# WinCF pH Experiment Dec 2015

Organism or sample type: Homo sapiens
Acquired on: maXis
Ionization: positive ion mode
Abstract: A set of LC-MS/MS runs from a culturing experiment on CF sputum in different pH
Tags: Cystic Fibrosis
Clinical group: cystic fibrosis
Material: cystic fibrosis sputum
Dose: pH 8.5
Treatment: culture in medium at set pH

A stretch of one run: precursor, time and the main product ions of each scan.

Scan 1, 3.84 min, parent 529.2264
| m/z | rel. int. |
|---|---|
| 219.1322 | 100 |
| 132.1005 | 46 |
| 187.1064 | 44 |
| 229.1136 | 38 |
| 173.1267 | 31 |
| 120.0821 | 28 |
| 133.1050 | 28 |
| 201.1186 | 26 |
| 247.0787 | 23 |
| 396.6874 | 20 |
| 389.6515 | 19 |
| 131.0739 | 19 |
| 217.0682 | 19 |
| 444.7078 | 19 |

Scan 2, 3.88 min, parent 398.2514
| m/z | rel. int. |
|---|---|
| 229.1507 | 100 |
| 215.1373 | 42 |
| 302.1438 | 39 |
| 246.1782 | 33 |
| 277.1830 | 27 |
| 339.2310 | 23 |
| 116.0700 | 19 |
| 201.1458 | 19 |
| 367.0872 | 16 |
| 392.2221 | 16 |
| 283.2483 | 15 |
| 282.2188 | 15 |
| 171.1099 | 15 |
| 129.1014 | 14 |

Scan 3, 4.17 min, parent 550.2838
| m/z | rel. int. |
|---|---|
| 279.1686 | 100 |
| 272.1234 | 48 |
| 244.1279 | 30 |
| 187.1026 | 29 |
| 310.1139 | 25 |
| 391.1963 | 25 |
| 353.1604 | 22 |
| 280.1707 | 22 |
| 378.2354 | 21 |
| 419.1901 | 19 |
| 550.2870 | 18 |
| 418.1980 | 17 |
| 374.1844 | 17 |
| 432.1630 | 17 |

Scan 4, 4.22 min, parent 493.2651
| m/z | rel. int. |
|---|---|
| 201.1223 | 100 |
| 120.0803 | 28 |
| 166.0835 | 27 |
| 229.1180 | 21 |
| 263.1423 | 19 |
| 265.1534 | 19 |
| 187.1024 | 17 |
| 191.1162 | 15 |
| 233.1632 | 15 |
| 202.1229 | 14 |
| 361.1928 | 14 |
| 429.0198 | 13 |
| 129.1008 | 13 |
| 130.0611 | 13 |

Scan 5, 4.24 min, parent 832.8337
| m/z | rel. int. |
|---|---|
| 229.1531 | 100 |
| 231.1609 | 27 |
| 230.1575 | 22 |
| 378.2121 | 17 |
| 281.1313 | 14 |
| 455.2248 | 12 |
| 613.3126 | 11 |
| 683.2990 | 11 |
| 675.7488 | 11 |
| 284.1592 | 10 |
| 573.2315 | 10 |
| 227.1706 | 10 |
| 312.1510 | 10 |
| 289.0154 | 10 |

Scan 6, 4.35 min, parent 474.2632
| m/z | rel. int. |
|---|---|
| 229.1509 | 100 |
| 132.1002 | 17 |
| 230.1556 | 17 |
| 296.3682 | 16 |
| 354.2395 | 15 |
| 244.1101 | 14 |
| 396.1513 | 14 |
| 179.0718 | 14 |
| 130.0860 | 14 |
| 187.1058 | 14 |
| 120.0769 | 12 |
| 215.1474 | 12 |
| 187.1684 | 12 |
| 169.0516 | 12 |

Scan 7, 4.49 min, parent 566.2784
| m/z | rel. int. |
|---|---|
| 302.1495 | 100 |
| 303.1470 | 33 |
| 460.1752 | 16 |
| 530.1292 | 16 |
| 227.1796 | 16 |
| 188.1023 | 15 |
| 233.1175 | 14 |
| 207.1073 | 13 |
| 378.9586 | 13 |
| 512.2578 | 13 |
| 326.2106 | 13 |
| 362.2474 | 13 |
| 165.0614 | 13 |
| 286.1499 | 13 |

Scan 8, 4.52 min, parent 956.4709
| m/z | rel. int. |
|---|---|
| 655.3303 | 100 |
| 302.1513 | 64 |
| 326.1724 | 41 |
| 627.3115 | 36 |
| 656.3257 | 33 |
| 298.1789 | 21 |
| 303.1504 | 18 |
| 542.2447 | 16 |
| 942.0833 | 14 |
| 326.0815 | 13 |
| 304.1452 | 11 |
| 637.3157 | 11 |
| 267.1246 | 11 |
| 344.1776 | 10 |

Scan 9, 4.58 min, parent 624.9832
| m/z | rel. int. |
|---|---|
| 622.0298 | 100 |
| 623.0295 | 42 |
| 607.9570 | 28 |
| 609.9556 | 21 |
| 605.9608 | 18 |
| 541.0063 | 10 |
| 538.8874 | 9 |
| 606.9794 | 8 |
| 557.9945 | 8 |
| 610.9507 | 7 |
| 528.0110 | 7 |
| 551.8998 | 6 |
| 540.0106 | 6 |
| 110.0697 | 6 |

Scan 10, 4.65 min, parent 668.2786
| m/z | rel. int. |
|---|---|
| 302.1485 | 100 |
| 622.0377 | 27 |
| 555.2936 | 22 |
| 556.0565 | 17 |
| 438.0219 | 17 |
| 182.0811 | 16 |
| 580.2014 | 16 |
| 304.1147 | 14 |
| 315.1046 | 14 |
| 233.1509 | 14 |
| 404.1543 | 14 |
| 462.4894 | 14 |
| 532.9202 | 14 |
| 551.1780 | 14 |

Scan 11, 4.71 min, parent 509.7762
| m/z | rel. int. |
|---|---|
| 166.0849 | 100 |
| 120.0816 | 70 |
| 326.1674 | 47 |
| 213.0833 | 35 |
| 401.2348 | 32 |
| 395.1827 | 25 |
| 265.1497 | 23 |
| 298.1380 | 20 |
| 316.1507 | 20 |
| 345.2110 | 18 |
| 167.0934 | 16 |
| 341.8177 | 15 |
| 261.0546 | 15 |
| 200.1397 | 14 |

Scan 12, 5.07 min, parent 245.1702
| m/z | rel. int. |
|---|---|
| 159.0675 | 100 |
| 172.0753 | 46 |
| 123.0333 | 16 |
| 97.9973 | 15 |
| 146.0658 | 14 |
| 173.1391 | 13 |
| 129.0135 | 12 |
| 171.0320 | 12 |
| 201.0360 | 12 |
| 142.1618 | 12 |
| 130.0701 | 11 |
| 160.0735 | 10 |
| 186.0875 | 10 |
| 205.0498 | 10 |

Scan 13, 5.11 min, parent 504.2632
| m/z | rel. int. |
|---|---|
| 504.2588 | 100 |
| 486.2601 | 19 |
| 119.0856 | 13 |
| 296.0841 | 13 |
| 383.1768 | 12 |
| 168.9973 | 12 |
| 298.1881 | 12 |
| 433.2751 | 11 |
| 290.1790 | 11 |
| 374.0444 | 11 |
| 425.2561 | 11 |
| 429.7115 | 11 |
| 159.9679 | 11 |
| 263.2011 | 11 |

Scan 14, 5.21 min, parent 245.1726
| m/z | rel. int. |
|---|---|
| 159.0675 | 100 |
| 172.0743 | 48 |
| 160.0716 | 21 |
| 173.0808 | 21 |
| 245.1741 | 16 |
| 132.0865 | 12 |
| 107.0541 | 12 |
| 130.0626 | 12 |
| 116.0058 | 10 |
| 113.9596 | 10 |
| 116.0465 | 10 |
| 143.0727 | 10 |
| 158.0953 | 9 |
| 125.8651 | 9 |

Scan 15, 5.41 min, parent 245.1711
| m/z | rel. int. |
|---|---|
| 159.0672 | 100 |
| 172.0745 | 26 |
| 160.0704 | 24 |
| 145.0537 | 13 |
| 245.1716 | 13 |
| 173.0843 | 11 |
| 161.0743 | 9 |
| 200.1097 | 8 |
| 70.9956 | 8 |
| 156.9775 | 7 |
| 98.9762 | 7 |
| 158.0553 | 6 |
| 201.1262 | 6 |
| 130.0628 | 5 |

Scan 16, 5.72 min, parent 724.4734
| m/z | rel. int. |
|---|---|
| 437.1913 | 100 |
| 438.1971 | 67 |
| 184.1186 | 15 |
| 664.6690 | 15 |
| 287.1698 | 12 |
| 326.1103 | 12 |
| 185.0369 | 11 |
| 369.0327 | 11 |
| 556.3521 | 11 |
| 523.1996 | 11 |
| 433.2961 | 10 |
| 447.2146 | 10 |
| 550.9589 | 10 |
| 675.9713 | 10 |

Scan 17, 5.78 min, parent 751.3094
| m/z | rel. int. |
|---|---|
| 437.1908 | 100 |
| 438.1897 | 22 |
| 102.0683 | 15 |
| 228.1843 | 14 |
| 325.2346 | 13 |
| 435.7031 | 12 |
| 190.1142 | 11 |
| 282.1687 | 11 |
| 263.9659 | 11 |
| 334.2953 | 11 |
| 338.1080 | 11 |
| 473.1194 | 11 |
| 316.8112 | 10 |
| 402.0307 | 10 |

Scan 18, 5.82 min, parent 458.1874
| m/z | rel. int. |
|---|---|
| 337.2031 | 100 |
| 319.1955 | 66 |
| 355.2200 | 25 |
| 338.2061 | 18 |
| 136.9216 | 16 |
| 318.1999 | 11 |
| 119.0844 | 11 |
| 321.2005 | 10 |
| 124.0386 | 9 |
| 154.9319 | 8 |
| 173.1338 | 8 |
| 175.1248 | 8 |
| 319.1331 | 8 |
| 322.2024 | 8 |

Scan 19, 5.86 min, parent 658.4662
| m/z | rel. int. |
|---|---|
| 244.2611 | 100 |
| 245.2627 | 29 |
| 437.1872 | 12 |
| 168.0682 | 11 |
| 444.9554 | 11 |
| 164.9235 | 11 |
| 357.2213 | 11 |
| 463.6529 | 10 |
| 296.8645 | 9 |
| 306.8630 | 9 |
| 330.8370 | 9 |
| 551.4860 | 9 |
| 451.2254 | 8 |
| 349.1333 | 8 |

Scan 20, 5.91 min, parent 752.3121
| m/z | rel. int. |
|---|---|
| 437.1898 | 100 |
| 438.1957 | 41 |
| 337.1032 | 27 |
| 439.2107 | 11 |
| 355.3190 | 9 |
| 184.0646 | 9 |
| 551.1360 | 9 |
| 299.2532 | 9 |
| 453.2005 | 8 |
| 528.2039 | 8 |
| 384.9104 | 8 |
| 182.0769 | 7 |
| 204.0859 | 7 |
| 261.1411 | 7 |

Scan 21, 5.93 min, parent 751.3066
| m/z | rel. int. |
|---|---|
| 437.1913 | 100 |
| 438.1921 | 30 |
| 337.1025 | 15 |
| 439.1894 | 8 |
| 291.1754 | 7 |
| 202.0886 | 6 |
| 437.1443 | 6 |
| 351.1047 | 6 |
| 129.1060 | 6 |
| 532.6631 | 6 |
| 95.0848 | 5 |
| 441.9664 | 5 |
| 496.7686 | 5 |
| 229.1493 | 5 |

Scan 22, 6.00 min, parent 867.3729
| m/z | rel. int. |
|---|---|
| 453.1663 | 100 |
| 454.1709 | 40 |
| 455.1706 | 17 |
| 437.1907 | 4 |

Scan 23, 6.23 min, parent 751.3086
| m/z | rel. int. |
|---|---|
| 437.1927 | 100 |
| 337.1024 | 54 |
| 438.1971 | 29 |
| 338.1075 | 11 |
| 439.2021 | 6 |
| 184.0697 | 5 |
| 339.3704 | 5 |
| 339.1084 | 4 |

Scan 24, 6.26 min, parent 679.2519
| m/z | rel. int. |
|---|---|
| 365.1340 | 100 |
| 337.1021 | 82 |
| 366.1382 | 61 |
| 184.0713 | 43 |
| 338.1043 | 25 |
| 337.1424 | 17 |
| 365.1950 | 15 |
| 282.2776 | 11 |
| 566.8526 | 11 |
| 275.7477 | 10 |
| 485.2062 | 10 |
| 186.0739 | 10 |
| 367.2208 | 10 |
| 213.1586 | 9 |

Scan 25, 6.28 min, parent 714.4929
| m/z | rel. int. |
|---|---|
| 282.2774 | 100 |
| 283.2859 | 18 |
| 300.2876 | 15 |
| 399.2082 | 12 |
| 437.1905 | 11 |
| 337.2878 | 10 |
| 211.2030 | 10 |
| 257.1920 | 9 |
| 338.1080 | 9 |
| 153.0940 | 9 |
| 417.2062 | 9 |
| 428.2415 | 9 |
| 337.1086 | 9 |
| 157.0646 | 8 |

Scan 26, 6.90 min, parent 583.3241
| m/z | rel. int. |
|---|---|
| 155.0093 | 100 |
| 341.3029 | 32 |
| 286.3099 | 20 |
| 109.1025 | 15 |
| 342.3055 | 14 |
| 365.1407 | 12 |
| 317.0614 | 10 |
| 267.2682 | 10 |
| 98.9853 | 10 |
| 367.1522 | 9 |
| 421.2753 | 7 |
| 317.2078 | 6 |
| 125.1391 | 6 |
| 109.0315 | 6 |

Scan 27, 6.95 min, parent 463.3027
| m/z | rel. int. |
|---|---|
| 463.3033 | 100 |
| 199.0958 | 13 |
| 443.1583 | 12 |
| 253.1401 | 10 |
| 130.0995 | 8 |
| 249.1267 | 8 |
| 307.1800 | 8 |
| 377.2024 | 8 |
| 337.1579 | 8 |
| 116.0829 | 8 |
| 123.1237 | 8 |
| 357.1500 | 8 |
| 393.2505 | 8 |
| 184.0685 | 7 |

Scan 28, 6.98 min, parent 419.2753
| m/z | rel. int. |
|---|---|
| 419.2745 | 100 |
| 339.2156 | 17 |
| 142.0575 | 17 |
| 197.1484 | 13 |
| 125.1280 | 13 |
| 145.0226 | 13 |
| 128.0579 | 12 |
| 178.9946 | 12 |
| 373.6946 | 12 |
| 224.1068 | 12 |
| 171.0602 | 11 |
| 185.1422 | 11 |
| 385.7961 | 11 |
| 124.0784 | 11 |

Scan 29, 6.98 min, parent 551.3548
| m/z | rel. int. |
|---|---|
| 551.3536 | 100 |
| 184.0696 | 24 |
| 329.2588 | 11 |
| 144.0761 | 10 |
| 441.9414 | 10 |
| 185.0692 | 10 |
| 248.2113 | 10 |
| 280.2354 | 10 |
| 506.3045 | 10 |
| 256.2938 | 10 |
| 341.3067 | 10 |
| 331.1625 | 10 |
| 420.2613 | 10 |
| 254.0961 | 10 |

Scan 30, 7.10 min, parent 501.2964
| m/z | rel. int. |
|---|---|
| 461.2614 | 100 |
| 359.2045 | 21 |
| 133.0851 | 14 |
| 443.2516 | 12 |
| 291.2312 | 11 |
| 177.1117 | 11 |
| 165.0883 | 10 |
| 485.3477 | 10 |
| 341.3053 | 9 |
| 209.1181 | 7 |
| 360.2057 | 6 |
| 462.2674 | 5 |
| 253.1478 | 5 |
| 184.0756 | 4 |
